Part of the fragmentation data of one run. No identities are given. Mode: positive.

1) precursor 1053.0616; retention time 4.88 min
strong (>30%): 226.118 312.167 340.161 453.245 566.329 846.439 938.484 938.987 939.489
medium (5-30%): 116.069 120.080 198.123 227.120 228.133 229.154 261.123 295.141 341.164 425.251 454.248 473.240 507.258 538.332 549.300 567.332 578.297 636.300 681.392 847.442 881.941 882.448 882.946 939.990 995.027 995.523 996.032

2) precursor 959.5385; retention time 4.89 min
strong (>30%): 183.148 211.144 226.117 268.167 410.240
medium (5-30%): 115.085 169.097 169.134 197.128 198.123 212.147 217.133 226.151 227.102 229.118 245.129 323.171 326.171 327.168 339.205 340.163 345.178 367.233 436.250 438.231 439.257 453.246 480.316 507.227 578.301 584.308 584.807 677.398 679.410 776.464 889.546

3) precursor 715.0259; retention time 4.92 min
strong (>30%): 136.074 217.133 219.150 233.128 245.126 660.334
medium (5-30%): 120.080 183.148 211.146 218.136 229.126 247.143 261.124 340.161 344.196 408.190 453.245 473.238 477.211 507.254 512.241 520.746 521.242 584.287 600.290 625.813 626.318 648.819 649.318 660.664 661.006 661.333 705.357 715.025

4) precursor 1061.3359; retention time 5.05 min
strong (>30%): 183.149 199.179 226.118 268.164 340.160 410.238 453.245
medium (5-30%): 115.088 136.075 169.098 197.126 198.124 211.143 227.173 245.128 282.181 312.166 339.203 345.173 367.230 436.255 473.240 480.317 566.327 584.309 584.811 636.302 677.392 776.462 846.435 847.445 889.543 938.481 938.988 939.487 942.495

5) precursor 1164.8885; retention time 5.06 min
strong (>30%): 226.118 345.177 436.255
medium (5-30%): 101.071 169.133 183.148 198.125 211.143 227.119 268.130 286.139 323.168 327.166 328.154 346.178 381.215 399.223 408.264 437.257 470.241 507.224 555.314 780.424 781.429
weak (<5%): 129.101 185.091 230.113 248.126 347.182 371.227 388.164 400.229 438.238 598.301 697.369 905.430

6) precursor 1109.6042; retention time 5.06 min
strong (>30%): 226.118 340.163 345.180 453.247 473.238 566.329 683.378
medium (5-30%): 116.070 136.073 183.147 211.145 217.133 227.119 229.156 245.128 277.151 312.165 341.167 344.195 425.248 436.249 447.223 454.244 474.243 578.301 620.342 681.398 684.374 749.396 917.456 959.521 960.539 995.032 995.525 996.033 1030.531

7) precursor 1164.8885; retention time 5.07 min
strong (>30%): 226.118 345.177 436.253
medium (5-30%): 115.086 183.148 198.125 211.145 227.119 230.114 268.127 286.140 323.171 327.168 328.155 339.199 346.182 381.213 399.224 408.260 437.265 452.291 470.236 507.223 555.313 598.304 697.363 780.421 781.424
weak (<5%): 231.099 248.125 371.228 388.168 421.281 487.272 556.318 862.469

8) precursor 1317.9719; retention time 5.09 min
strong (>30%): 211.143 226.117 268.165 282.179 340.163 367.231 390.238 410.238 411.243 422.240 453.246 473.242 474.242 480.317 566.325 578.307 683.370 863.473 1072.608 1143.663 1312.224 1317.972
medium (5-30%): 198.124 344.192 351.206 368.234 412.247 426.235 478.264 549.299 699.402 733.423 862.478 1011.565 1072.056 1312.729

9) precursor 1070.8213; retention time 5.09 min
strong (>30%): 183.149 226.119 436.253
medium (5-30%): 115.086 129.101 169.096 197.128 198.124 211.144 212.097 217.131 227.122 245.128 260.105 298.177 323.169 327.170 339.209 340.160 345.174 354.176 355.182 438.234 452.289 453.250 470.240 507.223 511.291 552.307 598.306 624.372 640.373 679.415 729.404 846.440 862.479

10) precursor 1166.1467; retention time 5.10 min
strong (>30%): 226.118 340.160 345.177 453.245 473.238 566.327 681.390 733.425 862.473 1051.575 1052.077
medium (5-30%): 136.074 183.148 211.142 227.174 229.154 245.130 295.143 312.164 341.162 425.250 436.252 454.250 549.304 567.337 578.298 683.375 734.428 857.459 863.470 1030.539 1052.571 1072.615 1073.614 1108.615 1143.616

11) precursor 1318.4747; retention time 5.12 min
strong (>30%): 211.146 226.118 268.163 340.168 367.235 410.232 453.244 473.244
medium (5-30%): 136.075 137.077 141.102 169.097 183.147 197.129 209.090 226.155 227.105 227.173 261.130 310.210 354.173 369.197 379.202 436.255 523.328 566.320 676.431 683.377 846.443 863.483 890.574 1072.595 1143.641 1144.636 1279.789 1291.247

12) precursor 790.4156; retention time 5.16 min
strong (>30%): 136.075 199.180 217.133 227.175 245.129
medium (5-30%): 86.096 120.079 183.148 200.183 211.143 218.137 219.149 226.120 228.178 229.153 233.127 246.131 247.144 261.121 340.167 344.198 390.240 408.194 473.238 625.808 626.314 660.341 660.670 661.007 714.685 715.020 715.358 715.689 753.881 754.381 754.887

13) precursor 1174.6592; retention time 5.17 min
strong (>30%): 136.075 199.181 226.119 227.176 229.154 245.128 340.161 344.197 453.247 473.240 566.328 567.335 681.396 733.427 862.476 1052.070 1072.606 1119.099 1119.602
medium (5-30%): 183.147 211.144 217.134 390.239 425.251 636.297 683.383 734.427 788.434 863.476 982.028 982.519 1051.572 1062.563 1063.056 1063.552 1073.611

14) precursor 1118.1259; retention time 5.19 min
strong (>30%): 169.097 211.143 226.119 227.175 244.166 268.165 282.180 318.142 340.161 367.234 410.239 453.246 473.239 523.321 566.330 584.308 584.806 683.377 733.424 776.467 862.473 889.549 1052.066 1072.606 1073.611
medium (5-30%): 169.133 183.149 199.179 344.198 390.238 437.217 480.318 567.328 682.370 890.548 1051.568

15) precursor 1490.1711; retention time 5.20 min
strong (>30%): 226.118 244.166 282.179 340.163 367.235 410.239 453.244 480.319 566.331 862.467 1072.609 1167.611 1363.732 1364.731 1365.732
medium (5-30%): 211.145 268.165 411.242 438.237 473.239 523.324 677.403 682.867 683.377 733.431 738.905 776.467 889.551 890.551 922.525 923.031 1052.081 1073.606 1108.620 1127.144 1168.617

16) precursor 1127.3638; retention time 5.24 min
strong (>30%): 136.075 199.179 211.141 217.133 226.120 227.175 244.165 245.131 268.169 345.176 453.244 473.237
medium (5-30%): 169.097 169.132 183.148 197.126 198.124 226.152 227.120 233.125 261.122 318.147 324.227 340.170 344.197 367.234 368.236 390.238 410.236 436.250 437.214 566.326 584.302 584.806 682.365 683.376

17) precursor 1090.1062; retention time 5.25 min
strong (>30%): 183.149 211.143 226.118 345.176 436.254
medium (5-30%): 169.096 169.132 197.128 198.122 199.181 227.118 227.176 245.129 268.163 323.171 327.163 339.202 340.166 344.197 346.180 367.234 408.264 410.240 437.260 453.248 470.244 473.237 480.318 555.311 566.331 578.300 776.462 780.425 862.467 975.554 1072.606

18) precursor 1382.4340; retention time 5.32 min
strong (>30%): 183.149 226.118 340.186 345.176 410.236 566.330 618.282 843.391 844.396
medium (5-30%): 217.130 341.175 344.197 367.237 422.237 423.243 436.249 473.234 480.311 523.320 565.289 567.335 578.328 619.294 676.431 696.337 761.409 776.482 862.470 863.463 1039.497 1040.518 1052.069 1072.619 1073.615 1085.683 1108.625

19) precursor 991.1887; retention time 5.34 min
strong (>30%): 183.148 226.118 227.117 345.177
medium (5-30%): 120.082 169.134 197.126 198.124 199.181 211.143 217.136 230.111 233.130 245.127 257.127 268.163 323.165 327.163 340.167 344.197 410.238 436.251 453.242 470.241 473.236 507.224 511.287 555.310 567.326 580.342 598.298 624.370 636.291 683.376 733.364 862.466

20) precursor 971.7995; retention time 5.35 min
strong (>30%): 211.144 226.119 227.103 340.158 358.196 583.308
medium (5-30%): 101.070 120.079 169.131 183.151 197.127 198.124 199.109 199.179 227.174 233.127 245.128 268.164 316.197 318.144 323.171 340.184 344.193 359.200 367.232 410.236 437.214 438.233 453.250 480.315 549.297 567.324 584.301 733.425 779.438 863.474

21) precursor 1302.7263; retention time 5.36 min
strong (>30%): 183.148 226.119 340.163 358.201 367.234 410.237 566.324 583.307
medium (5-30%): 110.069 115.084 197.129 211.143 227.102 227.172 245.130 268.164 282.180 344.192 359.200 411.240 436.251 453.246 473.233 480.318 511.284 584.310 624.373 677.390 733.431 734.432 779.430 862.468 863.472 889.544 1072.607 1073.617

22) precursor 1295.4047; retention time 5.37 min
strong (>30%): 226.117 358.196 410.239 583.310
medium (5-30%): 199.108 211.145 227.102 227.175 268.166 282.183 340.165 359.201 367.232 390.234 422.236 438.235 453.248 473.238 480.318 566.326 567.331 584.310 676.440 677.401 683.373 733.420 776.459 779.422 862.478 863.473 889.548 1052.071 1052.572 1072.610 1073.597 1258.742

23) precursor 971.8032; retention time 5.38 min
strong (>30%): 226.119 227.103 268.165 340.159 358.197
medium (5-30%): 115.086 136.077 141.103 169.097 183.150 198.122 199.106 199.181 211.144 226.151 233.127 245.126 282.180 294.181 318.141 325.188 359.200 367.236 410.239 437.225 438.234 453.244 473.239 480.323 566.327 578.306 583.308 584.301 776.467 779.430 862.470

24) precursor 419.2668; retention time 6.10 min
strong (>30%): 247.121 265.132
medium (5-30%): 211.099 229.111 266.136 283.142
weak (<5%): 248.125 419.273

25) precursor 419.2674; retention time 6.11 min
strong (>30%): 247.121 265.131
medium (5-30%): 211.099 229.111 248.124 266.135 283.142
weak (<5%): 230.114 419.266

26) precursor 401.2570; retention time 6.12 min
strong (>30%): 247.121 265.132
medium (5-30%): 211.100 229.111 248.125 249.156 266.134 283.143
weak (<5%): 212.101 230.117

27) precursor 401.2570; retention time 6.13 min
strong (>30%): 247.121 265.132
medium (5-30%): 211.100 229.111 266.137 283.143
weak (<5%): 212.103 248.128 249.154 267.132 385.279

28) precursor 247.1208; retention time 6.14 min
strong (>30%): 211.098 229.109 247.123
medium (5-30%): 130.968 131.002 149.012 153.992 165.011 165.043 167.018 190.036 193.038 193.069 195.123 196.079 205.005 212.099 231.109

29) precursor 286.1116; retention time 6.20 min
strong (>30%): 247.120 265.131
medium (5-30%): 211.101 212.106 229.110 248.122 263.092 266.132 267.140 283.143
weak (<5%): 98.958 112.990 124.084 151.028 165.042 167.007 182.929 183.018 185.073 187.002 188.111 201.051 215.019 235.019 247.169 260.202 267.761 272.094 284.157

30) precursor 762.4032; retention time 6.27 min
strong (>30%): 516.307 517.308
medium (5-30%): 152.071 184.070 188.102 220.034 250.048 266.284 276.066 368.159 438.291 518.313 546.314 547.318 564.338
weak (<5%): 85.028 110.059 122.067 134.063 137.132 140.069 150.052 153.075 206.106 221.047 242.193 346.306 392.321 402.687 420.282 428.098 446.009 461.339 498.295 534.668 750.855

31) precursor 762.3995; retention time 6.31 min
strong (>30%): 516.306 517.308
medium (5-30%): 122.061 126.984 152.070 180.038 184.075 188.095 220.037 244.100 276.061 368.175 378.106 392.318 429.020 469.090 519.916 546.327 564.325 642.625 726.378
weak (<5%): 124.086 227.118 229.027 247.077 251.939 303.271 350.159 354.064 373.951 471.298 547.966 622.024 638.866 683.219 685.301

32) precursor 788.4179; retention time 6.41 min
strong (>30%): 184.072 542.323 543.324
medium (5-30%): 122.061 134.061 152.069 170.078 185.071 188.091 217.131 220.036 276.059 324.086 464.320 465.324 554.335 572.333 573.344 590.361 603.524 604.532 605.560
weak (<5%): 123.066 141.100 212.138 258.093 267.266 278.897 331.315 354.305 439.300 524.296 528.313 537.089 544.328 574.343

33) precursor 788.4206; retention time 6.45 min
strong (>30%): 184.074 542.325 543.327
medium (5-30%): 122.062 124.074 140.066 144.975 170.080 185.075 188.090 210.056 220.037 257.210 273.122 275.147 276.059 332.195 347.112 354.180 365.189 464.319 465.322 478.173 511.333 513.354 521.651 544.335 572.336 573.337 603.529 604.533 753.392 786.595
weak (<5%): 512.329 522.239 661.301

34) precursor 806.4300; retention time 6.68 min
strong (>30%): 341.305 560.335
medium (5-30%): 140.071 152.070 188.092 206.100 220.036 294.073 342.310 542.324 561.339 590.345 591.352 608.357
weak (<5%): 122.059 134.058 141.078 170.082 343.310 350.142 421.271 438.299 464.308 482.340 483.329 485.259 543.329 562.347 572.332 573.331 609.349 770.399 771.412 788.414 789.428 806.419

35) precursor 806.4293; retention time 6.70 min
strong (>30%): 341.304 560.335
medium (5-30%): 122.058 140.070 152.071 170.079 188.091 206.102 220.035 250.045 294.078 342.308 542.321 543.325 561.337 562.337 590.345 608.357 770.413 806.436
weak (<5%): 106.066 134.059 221.036 276.066 350.139 368.155 369.162 464.303 482.326 544.321 560.705 572.330 591.349 626.367 771.410 788.427

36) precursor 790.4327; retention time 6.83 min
strong (>30%): 220.038 544.336 545.344
medium (5-30%): 122.061 152.070 152.097 184.073 185.074 188.090 276.063 339.288 466.333 526.333 546.366 574.344 575.346 592.367 603.543 604.543 605.556
weak (<5%): 106.069 137.877 170.122 250.045 294.074 301.687 360.145 363.998 374.340 424.651 448.230 457.107 609.136 637.061 754.405 790.440

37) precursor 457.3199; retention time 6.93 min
strong (>30%): 275.153 293.163
medium (5-30%): 239.131 257.142 276.155 277.184
weak (<5%): 240.133 258.147 294.165 311.175

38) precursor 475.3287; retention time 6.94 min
strong (>30%): 275.153 293.163
medium (5-30%): 239.133 257.142 276.157
weak (<5%): 258.145 277.156 294.167 311.173 457.317

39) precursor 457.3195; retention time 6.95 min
strong (>30%): 275.153 293.163
medium (5-30%): 239.131 257.141 276.156 277.185 294.165 311.171
weak (<5%): 258.146

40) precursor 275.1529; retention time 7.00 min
strong (>30%): 257.141 275.153
medium (5-30%): 239.130
weak (<5%): 100.988 118.071 129.021 135.985 140.073 149.030 149.043 159.033 191.059 196.953 197.088 211.113 213.177 229.079 229.119 230.253 231.931 240.137 241.165 256.300 258.144 258.206 259.144 260.166

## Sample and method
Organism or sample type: Homo sapiens
Mass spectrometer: maXis
Run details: extract: methanol-water (4:1); method: positive ESI, C18 RP-UPLC, maXis Impact, 10 uL injection; clinical group: healthy; material: breast milk
